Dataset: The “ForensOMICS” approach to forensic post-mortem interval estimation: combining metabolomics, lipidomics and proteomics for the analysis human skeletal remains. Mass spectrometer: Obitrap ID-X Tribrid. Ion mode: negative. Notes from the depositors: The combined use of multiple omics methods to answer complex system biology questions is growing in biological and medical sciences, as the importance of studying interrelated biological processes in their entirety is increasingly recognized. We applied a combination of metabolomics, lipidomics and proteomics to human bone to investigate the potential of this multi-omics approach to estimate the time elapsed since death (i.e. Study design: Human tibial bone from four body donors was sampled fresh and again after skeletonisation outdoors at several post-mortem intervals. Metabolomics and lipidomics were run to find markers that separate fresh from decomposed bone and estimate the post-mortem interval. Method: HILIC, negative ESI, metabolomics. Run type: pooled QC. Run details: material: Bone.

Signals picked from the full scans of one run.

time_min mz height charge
4.34 1029.851 1.1e5 1
4.34 717.550 7.7e4 1
4.34 807.584 5.1e4 -
4.34 1019.698 4.6e4 -
4.34 855.577 4.4e4 -
4.35 588.464 1.0e5 1
4.36 793.580 1.6e5 1
4.37 625.466 5.3e4 -
4.39 667.476 2.1e5 1
4.40 657.448 5.0e4 -
4.41 489.429 9.8e4 1
4.41 1053.633 4.7e4 1
4.42 1025.605 5.1e4 1
4.43 459.325 1.3e5 1
4.43 684.467 8.3e4 -
4.44 819.596 1.8e5 1
4.45 761.554 4.6e4 -
4.46 1065.637 5.5e4 -
4.46 1003.704 4.5e4 -
4.47 507.367 1.5e5 1
4.47 650.534 7.8e4 -
4.47 789.581 5.5e4 -
4.49 669.491 1.3e5 1
4.49 651.483 1.0e5 1
4.49 609.518 4.5e4 -
4.50 953.210 9.1e4 1
4.50 1049.630 6.3e4 1
4.52 1029.208 1.1e5 1
4.53 710.483 1.2e5 -
4.53 686.482 5.8e4 -
4.54 775.570 1.2e5 1
4.54 729.550 4.6e4 1
4.54 575.433 1.5e5 -
4.54 397.367 7.2e4 1
4.54 683.463 7.1e4 -
4.56 712.497 7.1e4 -
4.56 737.544 5.6e4 -
4.56 711.487 5.1e4 -
4.57 696.511 1.1e5 -
4.57 576.436 5.1e4 -
4.58 685.476 6.0e4 -
4.58 537.506 4.6e4 -
4.59 536.503 8.0e4 -
4.59 756.568 4.8e4 -
4.60 593.404 1.4e5 1
4.60 801.586 1.1e5 1
4.60 1039.621 6.4e4 1
4.63 522.320 8.1e4 1
4.64 619.307 8.6e4 1
4.64 645.468 8.3e4 1
4.66 453.393 7.7e4 1
4.67 781.578 5.7e4 1
4.67 580.499 5.1e4 -
4.67 649.500 5.0e4 1
4.68 677.497 1.4e5 1
4.69 1035.700 4.9e4 1
4.69 602.482 4.9e4 -
4.70 559.519 4.4e4 -
4.72 1079.653 2.2e5 1
4.72 705.516 7.0e4 1
4.73 1063.665 1.4e5 1
4.73 749.554 6.5e4 -
4.74 1089.681 8.2e4 1
4.76 597.409 6.6e4 1
4.77 755.565 8.2e4 -
4.77 614.399 4.9e4 -
4.78 761.551 5.3e4 -
4.78 679.511 4.8e4 1
4.79 871.651 4.7e4 -
4.80 412.121 8.9e4 -
4.80 751.559 7.6e4 1
4.80 1119.719 5.2e4 -
4.83 789.142 6.0e4 1
4.83 767.543 5.0e4 1
4.84 780.605 1.9e5 1
4.84 1118.720 5.3e4 -
4.86 524.357 1.0e5 1
4.87 497.338 9.8e4 1
4.87 656.883 5.0e4 -
4.89 621.471 6.0e4 1
4.89 787.570 4.5e4 -
4.90 727.512 1.4e5 1
4.90 1101.636 1.2e5 1
4.90 1127.652 8.1e4 1
4.90 878.538 5.1e4 1
4.90 805.527 4.5e4 1
4.91 737.542 2.0e5 1
4.91 505.330 7.1e4 1
4.91 1111.665 6.1e4 1
4.91 735.529 5.2e4 1
4.93 396.289 2.0e5 1
4.93 831.547 7.8e4 1
4.93 780.547 5.7e4 1
4.94 753.528 2.1e5 1
4.94 764.566 1.8e5 -
4.94 439.414 9.6e4 -
4.94 1089.665 7.1e4 1
4.94 1021.713 7.1e4 -
4.94 877.535 6.9e4 -
4.94 637.430 6.1e4 1
